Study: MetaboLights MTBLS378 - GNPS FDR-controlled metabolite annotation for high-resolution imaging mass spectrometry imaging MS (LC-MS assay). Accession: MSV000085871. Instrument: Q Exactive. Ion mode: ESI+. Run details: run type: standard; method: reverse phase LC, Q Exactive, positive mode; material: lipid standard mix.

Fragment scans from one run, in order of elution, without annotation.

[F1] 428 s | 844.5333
86.097 10.6 / 125.000 4.7 / 184.073 100.0 / 185.077 2.1 / 826.511 4.3 / 844.534 19.9

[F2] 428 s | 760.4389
60.082 2.6 / 86.097 12.5 / 104.107 2.7 / 125.000 4.7 / 184.073 100.0 / 185.077 12.5 / 743.429 6.3

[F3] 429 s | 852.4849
60.082 2.2 / 86.097 11.8 / 104.107 2.1 / 125.000 2.7 / 184.073 100.0 / 723.652 2.0 / 852.494 20.6

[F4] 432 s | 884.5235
86.097 25.4 / 104.108 3.7 / 104.943 3.2 / 125.000 5.5 / 136.170 3.7 / 184.073 100.0 / 185.078 5.0 / 219.985 3.6 / 283.186 3.7 / 357.745 3.7 / 701.456 21.1 / 723.806 5.1 / 884.519 50.8

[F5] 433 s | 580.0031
60.082 2.1 / 86.097 16.9 / 125.000 3.1 / 184.073 100.0 / 185.077 2.2 / 309.687 2.0 / 573.989 2.5 / 574.334 2.8 / 579.999 10.6

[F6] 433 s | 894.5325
86.097 10.4 / 104.107 2.4 / 125.000 4.4 / 184.073 100.0 / 876.527 2.7 / 894.537 32.0

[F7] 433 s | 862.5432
86.097 11.2 / 104.108 2.4 / 125.000 5.0 / 184.073 100.0 / 844.532 3.2 / 862.543 30.4

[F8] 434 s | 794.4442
60.082 2.6 / 86.097 11.9 / 104.108 2.3 / 125.000 4.3 / 184.073 100.0 / 760.440 2.2 / 776.430 5.9 / 794.438 12.6

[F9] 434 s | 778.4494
86.097 11.5 / 125.000 5.7 / 184.073 100.0 / 185.077 2.4 / 744.443 3.2 / 760.439 7.4 / 778.449 16.1

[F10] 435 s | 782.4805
86.097 11.4 / 125.000 3.6 / 184.073 100.0 / 782.486 24.4

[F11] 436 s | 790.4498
60.082 2.9 / 71.084 7.6 / 86.097 12.3 / 125.000 5.0 / 184.073 100.0 / 790.451 18.9

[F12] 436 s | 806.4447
60.082 3.0 / 86.097 11.2 / 104.108 3.4 / 125.000 5.1 / 184.073 100.0 / 806.448 22.6

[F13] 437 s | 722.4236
60.082 2.2 / 86.097 10.4 / 125.000 4.1 / 184.073 100.0 / 688.418 2.6 / 704.413 5.4 / 722.423 23.8

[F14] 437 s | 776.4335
60.082 2.5 / 86.097 12.8 / 125.000 5.1 / 184.073 100.0 / 742.424 2.6 / 758.425 6.8 / 776.436 17.2

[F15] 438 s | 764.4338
60.082 2.5 / 86.097 11.9 / 104.107 3.9 / 125.000 4.8 / 184.073 100.0 / 185.077 2.6 / 746.437 4.2 / 764.436 18.2

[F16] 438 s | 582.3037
69.045 3.9 / 86.097 10.6 / 104.107 2.5 / 125.000 4.8 / 184.073 100.0 / 582.301 36.3

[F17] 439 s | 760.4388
86.097 12.4 / 125.000 5.8 / 184.073 100.0 / 185.077 14.5 / 743.429 7.6

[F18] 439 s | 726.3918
86.097 14.7 / 125.000 4.5 / 146.982 4.4 / 184.073 100.0 / 185.077 4.2 / 317.209 5.2 / 543.331 17.2 / 726.402 39.5

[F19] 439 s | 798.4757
71.091 3.3 / 71.095 10.4 / 86.097 13.0 / 125.000 2.3 / 184.073 100.0 / 798.472 17.2

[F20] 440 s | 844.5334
86.097 14.7 / 125.000 2.2 / 184.073 100.0 / 826.520 5.4 / 844.531 22.9

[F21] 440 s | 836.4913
86.097 11.9 / 104.107 2.4 / 125.000 2.3 / 184.073 100.0 / 836.487 24.2

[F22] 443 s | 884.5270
86.097 27.2 / 184.073 100.0 / 185.077 6.8 / 257.802 3.9 / 298.145 3.9 / 701.464 25.7 / 723.684 4.4 / 884.522 58.5

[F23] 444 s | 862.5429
60.082 2.2 / 86.097 12.0 / 104.107 2.9 / 125.000 4.3 / 184.073 100.0 / 844.531 3.3 / 862.543 30.9

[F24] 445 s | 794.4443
60.081 2.4 / 86.097 12.0 / 125.000 4.0 / 184.073 100.0 / 185.077 2.3 / 760.430 2.4 / 776.433 5.9 / 794.443 13.0

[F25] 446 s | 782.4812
60.082 2.6 / 86.097 13.1 / 104.107 2.2 / 125.000 3.4 / 184.073 100.0 / 782.484 25.0

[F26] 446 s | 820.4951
86.097 16.5 / 125.000 5.4 / 184.073 100.0 / 185.077 5.8 / 820.486 17.1

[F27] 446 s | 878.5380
86.097 11.5 / 104.107 2.4 / 125.000 4.0 / 184.073 100.0 / 860.529 3.0 / 878.539 35.3

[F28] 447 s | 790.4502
60.082 2.5 / 86.097 13.0 / 125.000 5.3 / 184.073 100.0 / 790.450 17.3

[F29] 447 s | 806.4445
71.038 12.0 / 86.097 12.7 / 125.000 4.1 / 184.073 100.0

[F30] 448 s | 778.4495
60.082 2.3 / 86.097 11.9 / 125.000 4.6 / 184.073 100.0 / 744.444 2.5 / 760.439 8.0 / 778.450 13.7
